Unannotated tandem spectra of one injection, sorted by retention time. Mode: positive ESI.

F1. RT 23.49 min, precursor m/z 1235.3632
{"peaks": {"1201.1514": 262,"1187.3735": 999,"1186.7391": 355,"1185.9784": 264,"1185.0259": 59,"1126.9723": 55,"1113.6444": 49,"727.3224": 83,"579.1845": 68,"577.2206": 45,"505.1543": 221,"504.1399": 150,"503.0525": 260,"447.0582": 64,"431.1439": 136,"430.1895": 197,"429.1904": 271,"373.0087": 63,"371.0500": 89,"357.1393": 149,"356.1031": 104,"355.0786": 197,"342.1137": 43,"299.0325": 41,"282.0916": 79,"281.0291": 104}}

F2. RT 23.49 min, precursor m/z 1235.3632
{"peaks": {"1200.3455": 180,"1186.9642": 40,"1186.2286": 999,"1185.4493": 414,"1184.3319": 125,"1169.8728": 168,"948.4020": 58,"947.5272": 45,"701.3275": 46,"651.2124": 64,"503.9702": 141,"503.2159": 136,"430.1405": 216,"429.1391": 253,"371.2732": 42,"356.1130": 147,"355.0984": 286,"340.9905": 84,"281.0695": 171}}

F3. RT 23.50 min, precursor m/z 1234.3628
{"peaks": {"1199.3488": 218,"1198.2953": 52,"1185.3073": 999,"1184.6887": 365,"1183.5431": 245,"1169.0233": 110,"1149.5590": 86,"1144.2030": 68,"963.2206": 73,"725.0558": 42,"651.2800": 49,"519.2095": 50,"503.0561": 327,"445.2245": 106,"429.1187": 596,"371.1656": 51,"355.1037": 394,"341.1428": 93,"281.1200": 171,"265.2141": 41}}

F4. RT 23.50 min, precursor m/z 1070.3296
{"peaks": {"1015.6924": 227,"983.0135": 298,"814.8167": 65,"741.4453": 89,"728.5067": 209,"727.4514": 761,"520.1050": 255,"519.1251": 143,"504.1806": 197,"503.0281": 301,"446.1607": 999,"445.0872": 953,"430.1342": 381,"429.1116": 680,"372.0740": 778,"371.0562": 962,"359.0574": 71,"356.0972": 532,"355.0706": 916,"342.0667": 215,"341.0071": 450,"324.9904": 155,"305.0340": 68,"285.1427": 97,"281.0237": 427,"268.0657": 140,"266.9279": 348,"250.9915": 100}}

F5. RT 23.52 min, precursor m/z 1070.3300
{"peaks": {"1014.6708": 424,"1013.8455": 223,"1012.8976": 47,"982.3577": 42,"957.8275": 52,"756.6896": 63,"741.2474": 47,"727.6046": 47,"667.1953": 70,"519.1711": 181,"503.1164": 230,"501.0441": 50,"445.0985": 999,"429.1041": 651,"371.0660": 898,"359.1450": 76,"355.1064": 848,"341.0860": 294,"325.0428": 122,"299.0917": 43,"285.1685": 75,"281.2059": 179,"269.1049": 51,"267.0767": 328,"250.9708": 76}}

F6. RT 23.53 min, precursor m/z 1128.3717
{"peaks": {"1090.3201": 193,"1075.7991": 82,"1041.0105": 234,"1040.1155": 201,"1038.2028": 999,"1037.4016": 132,"1021.4702": 103,"967.2379": 160,"802.9617": 46,"775.7365": 160,"699.7173": 97,"648.2007": 124,"596.9624": 208,"577.8363": 76,"576.1985": 145,"535.1083": 99,"519.3034": 150,"504.1219": 423,"493.3986": 71,"430.2042": 488,"429.1591": 345,"371.0380": 392,"356.1741": 139,"355.1175": 492,"285.0021": 199,"281.8685": 305,"266.1982": 110,"251.0990": 65}}

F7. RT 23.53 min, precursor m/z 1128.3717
{"peaks": {"1110.5037": 134,"1092.5449": 208,"1077.3282": 129,"1074.8389": 115,"1053.7933": 182,"1040.3087": 360,"1039.2892": 73,"1037.2415": 593,"1034.7883": 119,"1012.6716": 106,"961.1917": 104,"953.7741": 101,"933.8455": 167,"869.7809": 82,"730.1912": 138,"610.1031": 176,"576.9902": 396,"503.1988": 797,"445.2945": 79,"444.5201": 76,"429.9740": 145,"429.1545": 718,"371.2207": 141,"355.2506": 999,"341.0630": 209,"306.1068": 95,"285.1930": 98,"280.8994": 328}}

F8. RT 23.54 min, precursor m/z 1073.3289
{"peaks": {"1042.7531": 183,"985.0689": 209,"902.7239": 171,"744.3934": 220,"728.5607": 999,"727.4847": 596,"521.9708": 157,"519.5880": 207,"504.2009": 242,"465.5526": 387,"447.1614": 189,"446.2266": 539,"445.1479": 506,"431.1064": 152,"430.0848": 819,"373.0645": 171,"372.1281": 161,"371.0750": 756,"358.4008": 205,"357.0933": 174,"356.0752": 542,"355.2064": 881,"343.0796": 410,"342.1709": 264,"341.0609": 356,"326.9587": 323,"326.0117": 174,"269.1379": 250}}

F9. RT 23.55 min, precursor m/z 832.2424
{"peaks": {"429.0908": 66,"415.0385": 238,"400.9862": 117,"359.0301": 156,"355.0711": 999,"344.9780": 72,"341.0191": 262,"326.9668": 63,"299.0627": 308,"285.0106": 189,"281.0522": 474,"266.9998": 111,"239.0957": 135,"225.0436": 154,"221.0851": 482,"207.0330": 53,"149.0453": 286,"147.0663": 92}}

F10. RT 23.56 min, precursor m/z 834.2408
{"peaks": {"417.0349": 193,"416.0379": 139,"415.0382": 223,"402.9821": 118,"361.0278": 104,"359.0296": 125,"357.0688": 674,"356.0717": 482,"355.0708": 999,"343.0175": 160,"342.0205": 118,"341.0191": 233,"301.0598": 119,"300.0630": 120,"299.0630": 339,"285.0108": 272,"283.0487": 274,"282.0522": 174,"281.0524": 561,"267.0001": 130,"239.0961": 215,"225.0438": 234,"223.0822": 176,"222.0848": 206,"221.0851": 783,"184.0739": 116,"149.0453": 501,"147.0664": 188}}

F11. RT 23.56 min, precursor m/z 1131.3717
{"peaks": {"1115.2928": 174,"1096.6888": 181,"1078.7639": 430,"1077.9314": 219,"1076.0782": 407,"1043.2604": 526,"1040.3430": 999,"1038.7499": 246,"1037.6786": 331,"1023.8086": 334,"846.6245": 343,"815.7491": 265,"742.2782": 211,"728.9176": 157,"655.2473": 174,"605.5652": 180,"505.2663": 212,"445.3532": 266,"431.0966": 141,"429.0466": 143,"372.0809": 542,"371.1391": 424,"358.1646": 447,"356.1295": 384,"355.1201": 494,"344.9549": 164,"343.1500": 332,"325.0550": 576}}

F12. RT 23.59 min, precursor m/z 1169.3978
{"peaks": {"1152.7181": 450,"1151.7667": 131,"1147.8834": 78,"1143.0674": 415,"1134.5874": 999,"1119.5374": 236,"1111.9500": 777,"1110.1243": 219,"1107.5707": 399,"1098.3145": 116,"1085.8855": 157,"1060.6826": 144,"888.9387": 555,"865.4862": 364,"854.6691": 221,"836.7485": 794,"832.7013": 139,"823.5959": 204,"744.1224": 266,"623.6331": 365,"457.4084": 264}}

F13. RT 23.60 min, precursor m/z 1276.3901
{"peaks": {"1263.3427": 112,"1260.2673": 163,"1224.3199": 156,"1219.8110": 125,"1218.2939": 196,"1189.0367": 999,"1159.8892": 60,"1134.4496": 115,"1115.2219": 219,"1114.1404": 387,"1101.0786": 88,"1055.1138": 73,"1027.2213": 68,"1020.7203": 154,"1007.8973": 48,"949.9751": 187,"892.9744": 116,"825.8380": 47,"823.4775": 128,"691.0522": 51,"473.2844": 127,"367.2293": 54}}

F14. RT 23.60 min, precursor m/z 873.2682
{"peaks": {"858.9070": 214,"856.7224": 126,"855.9878": 353,"854.5407": 251,"849.8695": 90,"842.9343": 92,"839.7543": 90,"834.9814": 125,"830.8135": 192,"815.7920": 156,"814.9498": 765,"813.9048": 424,"812.9776": 121,"809.8592": 191,"799.6347": 98,"797.8923": 411,"796.5941": 999,"711.6620": 237,"652.7945": 178,"636.0273": 154,"634.9023": 336,"617.3651": 90,"599.6204": 129,"512.4384": 98,"504.2731": 112,"495.5743": 125,"309.3743": 446,"292.1793": 95}}

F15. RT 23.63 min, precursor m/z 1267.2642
{"peaks": {"1235.1995": 74,"1233.2577": 591,"1232.5323": 89,"1217.1071": 999,"1215.6393": 80,"1179.9324": 59,"1161.1620": 136,"1160.0942": 48,"1129.1981": 145,"1053.3623": 50,"1041.0962": 115}}

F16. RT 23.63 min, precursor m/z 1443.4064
{"peaks": {"1409.2438": 999,"1408.4412": 669,"1407.3873": 111,"1393.2756": 84,"1392.3767": 70,"577.0139": 59,"505.1543": 128,"504.0869": 125,"503.0736": 144,"445.2048": 45,"431.1013": 166,"430.1754": 138,"429.1447": 364,"357.0443": 68,"356.1102": 65,"355.0475": 456,"342.3158": 59,"341.0075": 113,"325.0034": 70}}

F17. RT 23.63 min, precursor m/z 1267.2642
{"peaks": {"1259.0214": 61,"1251.1881": 127,"1250.4016": 82,"1249.2570": 57,"1234.2399": 65,"1232.3334": 942,"1231.6705": 314,"1216.3877": 999,"1215.7078": 394,"1179.0951": 134,"1160.8167": 68,"1159.9447": 390,"1144.1859": 221,"1142.3304": 96,"1128.1964": 248,"1070.2173": 52,"1054.4147": 113,"1053.2745": 74,"1040.2014": 65}}

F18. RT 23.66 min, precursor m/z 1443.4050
{"peaks": {"1408.1666": 999,"1407.0302": 296,"1406.1007": 61,"1391.9910": 73,"577.1875": 54,"504.1328": 119,"503.1071": 248,"445.1523": 84,"430.0096": 128,"429.1047": 388,"371.0693": 43,"369.2090": 57,"356.0295": 118,"354.9816": 338,"341.0031": 60}}

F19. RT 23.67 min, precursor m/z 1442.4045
{"peaks": {"1407.4869": 999,"1406.7709": 621,"1405.7719": 276,"1391.3632": 81,"1390.4072": 47,"1185.3972": 53,"947.1761": 44,"577.2776": 69,"503.1028": 457,"445.1684": 127,"429.1461": 866,"415.0269": 58,"371.1644": 101,"369.1738": 44,"355.0770": 540,"341.0766": 161,"325.0528": 111}}

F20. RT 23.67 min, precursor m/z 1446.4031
{"peaks": {"1411.1819": 999,"1410.0521": 436,"1408.7975": 61,"1395.2296": 92,"1189.2592": 42,"1115.3715": 53,"505.0254": 95,"503.0750": 123,"432.0257": 51,"431.1550": 203,"429.9981": 99,"429.1155": 114,"371.1731": 46,"357.1227": 84,"355.9843": 80,"354.9711": 156,"341.1126": 53,"325.1171": 99}}

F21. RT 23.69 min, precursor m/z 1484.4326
{"peaks": {"1465.4766": 164,"1432.7479": 212,"1417.4539": 287,"1393.1106": 156,"1328.8176": 175,"1287.0616": 259,"1262.3914": 341,"1220.1971": 147,"1070.1102": 459,"1038.4132": 999,"748.0189": 109}}

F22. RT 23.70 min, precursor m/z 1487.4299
{"peaks": {"1471.1584": 999,"1451.9032": 217,"1339.3672": 583,"1324.0393": 79,"1192.0394": 134,"1134.4540": 292,"1023.7682": 233,"670.9509": 481,"445.1751": 530}}

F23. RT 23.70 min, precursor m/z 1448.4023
{"peaks": {"1349.5630": 821,"1172.7994": 838,"1012.6745": 883,"858.7781": 787,"769.9416": 794,"768.9924": 666,"763.5190": 999,"701.2737": 638,"697.5526": 645,"655.6937": 805,"411.1656": 705,"381.3252": 686,"274.7340": 599,"244.8701": 732,"238.0003": 728,"222.1260": 681,"172.0005": 694,"99.8913": 624}}

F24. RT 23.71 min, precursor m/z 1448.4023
{"peaks": {"1448.4106": 999,"1413.3506": 36,"1412.6353": 41,"1411.6757": 12,"507.1340": 10,"504.9317": 10,"431.1904": 10,"430.1473": 11,"357.1254": 7,"356.0722": 11,"355.1601": 9}}

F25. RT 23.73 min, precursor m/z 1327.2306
{"peaks": {"1292.9814": 999,"1277.1973": 381,"1275.8854": 46,"1267.7216": 56,"1242.9537": 117,"1239.9735": 101,"1231.6068": 86,"1221.3042": 136,"1220.6412": 303,"1205.2626": 437,"1203.2374": 60,"1201.1023": 145,"1189.0082": 350,"1183.0341": 80,"1178.2817": 56,"1131.2632": 132,"1117.0995": 82,"1114.9764": 62,"1112.4467": 87,"1060.0251": 268,"965.2092": 104,"926.6151": 54,"916.6079": 114,"818.0210": 105,"808.6202": 65,"749.4434": 107,"463.0966": 72}}

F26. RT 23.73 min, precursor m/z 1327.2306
{"peaks": {"1310.2789": 191,"1308.3965": 185,"1294.0460": 292,"1292.2283": 496,"1291.5564": 566,"1278.0776": 99,"1276.1006": 429,"1264.8418": 102,"1260.0010": 166,"1239.9471": 232,"1221.1569": 115,"1220.0874": 999,"1219.3398": 468,"1218.0375": 225,"1209.7676": 105,"1204.1873": 197,"1203.4895": 110,"1200.8752": 104,"1188.1788": 804,"1153.9015": 136,"1130.3442": 198,"1099.8512": 135,"1069.3732": 96,"1026.2515": 101,"1019.8484": 125,"927.4171": 184,"923.8978": 263,"709.1111": 136}}

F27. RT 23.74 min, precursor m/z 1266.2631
{"peaks": {"1232.9082": 73,"1231.1392": 723,"1230.2465": 185,"1215.0543": 999,"1208.8893": 43,"1204.2910": 48,"1178.8215": 138,"1177.8010": 112,"1160.9067": 42,"1159.0682": 240,"1157.7264": 58,"1143.2106": 152,"1142.5800": 69,"1141.2839": 123,"1127.1532": 237,"1100.8424": 44,"1072.0795": 46,"1069.0369": 117,"1053.0096": 140,"1039.0238": 101,"594.9304": 55}}

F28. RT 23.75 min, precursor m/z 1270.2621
{"peaks": {"1254.0190": 63,"1253.1416": 172,"1237.9227": 61,"1236.2090": 63,"1235.1145": 999,"1234.0786": 178,"1232.4734": 67,"1219.2803": 739,"1218.5714": 309,"1211.9755": 53,"1209.9231": 97,"1185.9116": 80,"1185.2130": 100,"1182.8524": 74,"1181.9373": 152,"1181.0178": 85,"1163.2321": 224,"1162.4574": 197,"1161.0610": 64,"1147.2408": 106,"1146.5190": 134,"1145.2366": 56,"1131.1761": 388,"1130.2485": 167,"1042.9698": 70,"983.3304": 50,"853.9406": 66,"744.9243": 64}}

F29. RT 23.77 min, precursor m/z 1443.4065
{"peaks": {"1410.6438": 95,"1409.9558": 999,"1408.2141": 71,"1394.5107": 46,"1390.8132": 60,"1357.9742": 68,"1172.3037": 43,"652.2482": 41,"651.1943": 56,"577.0382": 46,"506.2169": 47,"504.0809": 61,"503.2243": 105,"432.0015": 85,"431.1234": 95,"430.0546": 290,"429.1962": 255,"417.0028": 50,"373.0187": 42,"371.4199": 62,"357.0035": 41,"355.1145": 258,"342.0484": 42,"341.2095": 66,"327.9417": 54}}

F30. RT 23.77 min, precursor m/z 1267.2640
{"peaks": {"1233.2230": 999,"1232.1885": 64,"1224.0728": 78,"1221.9032": 186,"1219.1794": 172,"1217.3160": 646,"1216.3345": 44,"1210.9031": 76,"1209.7329": 111,"1208.2275": 49,"1178.8011": 63,"1163.8163": 98,"1161.1460": 501,"1152.4757": 51,"1145.0703": 74,"1143.8099": 106,"1143.1720": 100,"1138.2960": 54,"1109.4460": 50,"1054.9299": 90,"1041.1321": 82,"937.7948": 43,"913.5452": 48,"791.1776": 84,"662.9075": 82,"657.2932": 72,"615.1115": 144,"598.0334": 131}}

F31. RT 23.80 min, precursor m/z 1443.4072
{"peaks": {"1409.3000": 999,"1408.5071": 441,"1407.6943": 240,"1393.3311": 89,"1392.7136": 51,"1390.7754": 44,"1356.9539": 112,"1282.0103": 42,"1148.1195": 57,"1088.0116": 55,"1039.1881": 104,"948.3677": 94,"651.0720": 45,"505.1275": 130,"503.1444": 163,"447.1995": 79,"445.0847": 59,"431.2015": 219,"430.1932": 198,"429.1003": 640,"415.9892": 46,"371.0886": 105,"357.0547": 165,"356.0622": 201,"355.1243": 460,"341.0202": 154}}

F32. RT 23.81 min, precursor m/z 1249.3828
{"peaks": {"1210.7899": 83,"1201.2682": 53,"1187.2679": 999,"1186.3101": 124,"1185.5530": 198,"1171.3040": 82,"1162.0824": 43,"1088.0951": 151,"1037.0841": 41,"948.7169": 42,"904.0457": 62,"746.1003": 50,"653.4370": 80,"577.1546": 48,"505.0576": 89,"504.1729": 114,"503.1058": 299,"445.0842": 87,"431.1896": 257,"430.4631": 84,"429.2206": 343,"357.0595": 208,"356.0012": 76,"355.0599": 261,"341.0309": 80,"299.0380": 111,"282.1601": 121,"281.1225": 91}}

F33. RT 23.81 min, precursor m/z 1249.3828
{"peaks": {"1231.2805": 115,"1214.0861": 48,"1191.7413": 74,"1186.0194": 999,"1169.9375": 46,"1164.7839": 58,"1161.0525": 150,"1087.0352": 60,"953.4965": 47,"947.3457": 77,"946.5978": 56,"920.6922": 47,"887.5119": 135,"815.2467": 95,"724.1039": 46,"578.1151": 113,"576.6253": 46,"537.0243": 84,"503.9690": 82,"503.0609": 383,"429.0182": 482,"356.0884": 305,"354.9872": 373,"340.9458": 115,"327.9375": 113,"326.6819": 54,"324.9785": 89,"280.8999": 112}}

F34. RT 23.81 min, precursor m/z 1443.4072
{"peaks": {"1413.6045": 78,"1408.3716": 999,"1407.7609": 310,"1407.0581": 452,"1405.7083": 89,"1390.8665": 140,"1355.1689": 547,"1353.9963": 60,"1255.4326": 128,"1221.2031": 230,"1183.9706": 52,"1109.1455": 71,"1087.0155": 82,"964.6512": 66,"577.1527": 90,"504.1578": 142,"503.1916": 86,"445.2737": 137,"429.9671": 231,"429.0422": 511,"384.7594": 62,"371.2560": 84,"369.2220": 54,"356.0626": 136,"355.0085": 336,"341.1389": 259,"325.0675": 69,"315.9391": 73}}

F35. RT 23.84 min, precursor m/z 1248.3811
{"peaks": {"1212.4647": 148,"1190.2197": 84,"1185.1367": 999,"1183.8982": 272,"1168.8127": 170,"1168.0194": 42,"1086.2380": 68,"1026.1023": 58,"996.7864": 58,"946.7365": 77,"503.1021": 469,"445.2081": 59,"429.1152": 471,"414.8461": 69,"370.9243": 84,"355.1557": 306,"341.0664": 89,"281.0589": 304}}

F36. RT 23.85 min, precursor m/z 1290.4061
{"peaks": {"1273.8677": 200,"1273.1858": 852,"1272.4399": 366,"1253.8558": 554,"1239.9047": 300,"1187.1884": 999,"1176.4270": 457,"1174.3618": 329,"1129.3654": 554,"1122.5533": 289,"1099.2834": 593}}

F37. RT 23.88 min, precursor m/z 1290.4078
{"peaks": {"1259.1146": 392,"1254.9684": 999,"1242.9855": 382,"1236.7330": 516,"1231.8429": 442,"1231.0161": 164,"1230.3451": 514,"1219.0137": 335,"1205.5503": 322,"1201.0237": 805,"1178.2731": 793,"1155.9071": 178,"1133.6210": 701,"1121.6970": 360,"1110.9856": 299,"1068.8762": 129,"1052.9376": 386,"1017.3533": 299,"1011.4680": 259,"1006.0101": 564,"907.7482": 512,"876.8559": 206,"856.8476": 618,"738.5829": 513,"645.3237": 432}}

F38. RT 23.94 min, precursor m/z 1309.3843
{"peaks": {"1275.4220": 171,"1261.2589": 999,"1260.3757": 330,"1259.3533": 81,"1244.9810": 41,"1222.0576": 69,"1000.2034": 42,"800.3939": 58,"653.5864": 61,"577.1946": 47,"505.1528": 90,"504.0590": 90,"503.1025": 169,"445.1227": 64,"431.0850": 140,"430.0595": 174,"429.1524": 325,"415.9469": 59,"357.1796": 67,"356.2145": 148,"355.0860": 316,"342.0489": 46,"281.1344": 64}}

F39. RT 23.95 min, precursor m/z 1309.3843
{"peaks": {"1274.2361": 334,"1260.3037": 999,"1259.6323": 511,"1258.6681": 341,"1244.3196": 52,"1224.8176": 155,"1220.9136": 87,"964.2501": 61,"797.0876": 42,"651.3871": 51,"578.3138": 170,"504.1487": 126,"503.1328": 329,"430.0964": 236,"429.1644": 443,"371.0833": 105,"356.2291": 137,"355.0654": 627,"345.9596": 43,"342.1267": 68,"341.3823": 130,"325.0817": 52,"282.1422": 72,"280.9528": 165}}

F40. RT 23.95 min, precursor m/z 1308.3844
{"peaks": {"1290.1356": 76,"1273.3098": 301,"1259.3544": 999,"1258.6136": 497,"1257.6805": 100,"1256.9650": 69,"1249.0370": 49,"1243.2936": 56,"1242.5443": 65,"1221.1067": 79,"1220.1234": 99,"1132.2955": 87,"1114.9493": 49,"1086.0559": 51,"1020.5527": 41,"651.0955": 42,"593.2609": 71,"577.1027": 58,"503.1392": 463,"445.1255": 125,"429.0949": 965,"415.2646": 91,"371.0975": 95,"355.0633": 452,"341.1014": 226,"325.0798": 43,"281.1473": 198}}

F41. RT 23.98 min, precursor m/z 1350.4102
{"peaks": {"1335.7452": 815,"1332.7605": 267,"1326.9042": 566,"1315.3667": 978,"1307.1156": 300,"1269.6335": 503,"1266.1967": 236,"1261.1694": 844,"1221.0220": 635,"1208.0863": 290,"1188.6190": 513,"1187.1234": 673,"1175.1101": 726,"1155.5380": 317,"1137.9503": 289,"965.8718": 738,"699.0476": 298,"549.1570": 999,"341.0259": 275}}

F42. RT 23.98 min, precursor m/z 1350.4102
{"peaks": {"1332.1561": 322,"1305.8556": 381,"1304.6399": 200,"1290.1168": 114,"1265.8262": 327,"1262.0566": 362,"1260.0455": 171,"1214.9562": 188,"1179.0282": 104,"1174.1067": 999,"980.8935": 231,"850.3754": 358,"503.1103": 303,"355.0884": 316}}

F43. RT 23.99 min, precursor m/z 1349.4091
{"peaks": {"1331.9095": 999,"1331.1486": 132,"1320.4139": 185,"1313.8745": 379,"1311.3778": 271,"1303.4397": 598,"1290.1625": 183,"1289.3844": 131,"1287.8652": 218,"1286.8975": 179,"1279.6533": 221,"1261.1559": 317,"1260.0402": 409,"1249.7791": 286,"1223.4559": 456,"1221.8672": 182,"1199.0769": 203,"1198.1196": 171,"1195.5432": 328,"1187.0483": 346,"1186.1265": 164,"1164.5452": 171,"1113.1027": 342,"1061.6545": 169,"979.4564": 181,"824.0719": 410,"618.3856": 102,"549.0646": 154}}

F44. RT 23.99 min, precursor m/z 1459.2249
{"peaks": {"1442.9558": 234,"1426.8719": 249,"1425.0502": 570,"1424.0532": 94,"1411.0444": 475,"1410.0828": 86,"1353.0776": 362,"1352.2648": 127,"1337.0642": 999,"1336.2919": 318,"1335.3528": 78,"1322.9884": 424,"1322.1241": 150,"1263.0978": 84,"1248.9974": 257,"1248.0127": 57,"1235.0303": 96,"1234.0599": 53,"1161.0276": 43}}

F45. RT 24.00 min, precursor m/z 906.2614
{"peaks": {"475.0041": 68,"429.0901": 327,"418.9963": 47,"415.0378": 184,"400.9857": 210,"359.0297": 521,"355.0709": 999,"344.9774": 69,"341.0188": 879,"326.9667": 59,"299.0625": 326,"295.1046": 44,"285.0106": 262,"281.0521": 582,"266.9998": 164,"239.0957": 172,"225.0435": 336,"221.0850": 727,"207.0329": 133,"167.0558": 45,"149.0453": 433,"147.0661": 161}}

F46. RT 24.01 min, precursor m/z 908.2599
{"peaks": {"431.0877": 191,"430.0916": 161,"429.0898": 238,"415.0380": 155,"400.9855": 178,"361.0273": 283,"360.0298": 236,"359.0297": 561,"357.0684": 519,"356.0714": 503,"355.0708": 980,"343.0165": 448,"342.0190": 381,"341.0186": 914,"299.0625": 404,"285.0105": 307,"283.0491": 204,"282.0523": 215,"281.0520": 652,"267.0000": 185,"239.0956": 241,"225.0433": 475,"223.0812": 164,"222.0854": 254,"221.0849": 999,"207.0327": 191,"149.0452": 692,"147.0660": 255}}

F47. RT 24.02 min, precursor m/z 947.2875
{"peaks": {"933.4166": 163,"929.6895": 385,"929.0684": 514,"925.9482": 305,"924.5817": 359,"920.4736": 324,"918.7677": 118,"916.9319": 143,"911.9381": 512,"910.9135": 283,"910.0579": 271,"907.6826": 999,"903.6910": 173,"902.4443": 345,"901.7742": 242,"887.3435": 127,"878.6801": 129,"815.6048": 294,"808.8579": 465,"798.8768": 386,"661.4405": 176,"647.6968": 142,"630.3358": 338,"629.4631": 297,"618.4236": 236,"609.0877": 165,"603.7290": 136,"381.2911": 121}}

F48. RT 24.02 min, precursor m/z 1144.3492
{"peaks": {"1057.1857": 153,"669.0750": 90,"520.2160": 89,"519.1960": 278,"504.0081": 244,"503.0568": 276,"446.1233": 711,"445.1335": 672,"430.1885": 408,"429.1079": 432,"415.0928": 72,"372.1505": 310,"371.1126": 999,"358.9708": 70,"356.1198": 366,"355.1684": 916,"344.9946": 88,"342.0630": 193,"341.0544": 434,"325.8737": 71,"325.0549": 69,"285.0230": 71,"281.1003": 163,"269.1202": 64,"268.2040": 112,"267.1345": 157,"251.0535": 74,"248.9363": 81}}

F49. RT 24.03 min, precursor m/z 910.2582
{"peaks": {"431.0889": 341,"361.0270": 562,"360.0302": 202,"359.0348": 332,"358.0685": 278,"357.0683": 968,"356.0713": 562,"355.0702": 596,"344.0183": 276,"343.0163": 850,"342.0191": 460,"341.0183": 551,"301.0587": 233,"299.0618": 261,"285.0109": 226,"283.0493": 477,"282.0521": 267,"281.0520": 530,"266.9995": 213,"239.0947": 223,"227.0397": 208,"225.0437": 441,"223.0816": 413,"222.0855": 353,"221.0848": 999,"207.0327": 204,"149.0453": 681,"147.0661": 236}}

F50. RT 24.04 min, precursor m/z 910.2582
{"peaks": {"893.3106": 170,"892.6047": 48,"505.0776": 80,"433.0634": 424,"432.0731": 493,"431.0640": 999,"430.0884": 494,"429.0872": 413,"359.0207": 124,"358.0320": 187,"357.0633": 508,"356.0638": 271,"355.0778": 270,"345.1032": 43,"344.1328": 78,"343.0200": 155,"342.1195": 120,"341.0588": 132,"283.0514": 115,"282.0358": 71,"281.0988": 67,"267.0507": 55,"221.1160": 45}}

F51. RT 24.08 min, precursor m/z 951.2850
{"peaks": {"938.2354": 203,"936.8381": 817,"934.6810": 427,"929.6953": 352,"915.1378": 152,"913.8517": 385,"910.8929": 717,"872.8464": 642,"866.7614": 166,"864.0565": 538,"863.0024": 999,"858.4056": 552,"835.4797": 148,"788.9347": 446,"730.0588": 166,"728.9380": 165,"710.4396": 258,"596.0048": 452,"595.0441": 210,"573.5876": 167,"552.5422": 594,"524.3534": 378,"506.4277": 217,"503.2709": 233,"460.8246": 277,"431.0869": 347,"427.2615": 185,"357.0694": 616}}

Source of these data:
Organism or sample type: Homo sapiens
Acquired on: LTQ Velos ETD
Material: cerebrospinal fluid
Clinical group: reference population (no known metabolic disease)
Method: lipidomics LC-MS/MS positive mode
Dataset: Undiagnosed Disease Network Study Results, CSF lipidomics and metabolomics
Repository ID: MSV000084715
